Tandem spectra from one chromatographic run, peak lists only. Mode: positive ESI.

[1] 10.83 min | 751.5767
751.576 (100)
310.284 (1)
309.281 (1)
255.124 (1)
237.111 (1)
228.204 (1)
227.201 (1)
223.096 (1)
197.078 (1)
181.086 (1)
123.042 (1)

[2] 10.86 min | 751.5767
751.577 (100)
309.281 (1)
228.205 (1)
227.202 (1)
123.043 (1)

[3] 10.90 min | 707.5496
707.550 (100)
329.156 (1)
255.123 (1)
211.094 (1)
197.080 (1)
181.086 (1)
123.043 (1)

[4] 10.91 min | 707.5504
707.550 (100)
329.160 (1)
197.081 (1)
181.085 (1)
137.059 (1)
123.043 (1)

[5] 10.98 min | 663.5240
663.524 (100)
661.345 (1)
329.158 (1)
323.148 (1)
267.122 (1)
255.123 (1)
237.112 (1)
235.132 (1)
211.095 (1)
197.079 (2)
195.100 (1)
193.082 (1)
183.064 (1)
181.086 (1)
165.053 (1)
137.059 (2)
123.042 (3)
97.066 (1)

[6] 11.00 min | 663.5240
663.523 (100)
661.356 (1)
343.177 (1)
341.161 (1)
329.162 (2)
323.151 (1)
255.122 (2)
253.109 (1)
251.130 (1)
211.097 (1)
209.082 (1)
197.079 (2)
195.100 (1)
181.085 (2)
179.107 (1)
137.058 (2)
123.043 (3)
121.064 (1)

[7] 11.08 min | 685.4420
685.442 (100)
683.606 (2)
683.539 (2)
341.162 (2)
329.159 (3)
325.167 (2)
255.121 (4)
251.127 (2)
237.111 (4)
223.095 (2)
221.117 (2)
209.082 (2)
197.080 (3)
195.100 (4)
193.085 (2)
181.084 (2)
137.059 (2)
123.043 (7)

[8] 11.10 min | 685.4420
685.443 (100)
683.603 (1)
369.189 (1)
341.162 (1)
329.160 (1)
313.164 (1)
255.122 (2)
253.110 (1)
237.113 (1)
221.116 (1)
211.095 (1)
209.082 (2)
197.080 (1)
195.101 (2)
193.086 (1)
181.085 (2)
137.058 (2)
123.043 (3)

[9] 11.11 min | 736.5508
403.199 (9)
341.160 (8)
283.118 (8)
255.124 (13)
253.107 (9)
237.111 (10)
223.095 (10)
221.116 (9)
211.096 (11)
209.080 (9)
197.082 (15)
195.099 (9)
193.085 (10)
181.086 (12)
179.067 (12)
137.057 (12)
123.043 (25)
74.098 (100)

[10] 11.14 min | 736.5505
733.364 (10)
427.237 (11)
387.206 (10)
281.138 (14)
269.138 (12)
255.122 (19)
239.091 (9)
237.114 (21)
223.094 (14)
209.082 (16)
197.081 (24)
195.100 (28)
193.085 (12)
181.086 (15)
151.074 (10)
137.058 (20)
123.043 (23)
74.098 (100)

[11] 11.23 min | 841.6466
841.645 (100)
459.225 (1)
312.301 (1)
311.294 (1)
295.157 (1)
295.116 (1)
283.266 (1)
256.239 (1)
255.124 (1)
237.114 (1)
227.204 (1)
221.115 (1)
209.078 (1)
197.081 (1)
195.099 (1)
181.087 (1)
137.060 (1)
123.043 (1)

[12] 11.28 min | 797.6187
797.618 (100)
311.295 (1)
209.081 (1)
181.085 (1)
137.058 (1)
123.041 (1)

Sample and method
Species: Homo sapiens
Mass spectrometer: maXis
Run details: clinical group: preterm infant; material: infant stool; method: C18 RP-UHPLC, positive mode, Bruker maXis
Dataset: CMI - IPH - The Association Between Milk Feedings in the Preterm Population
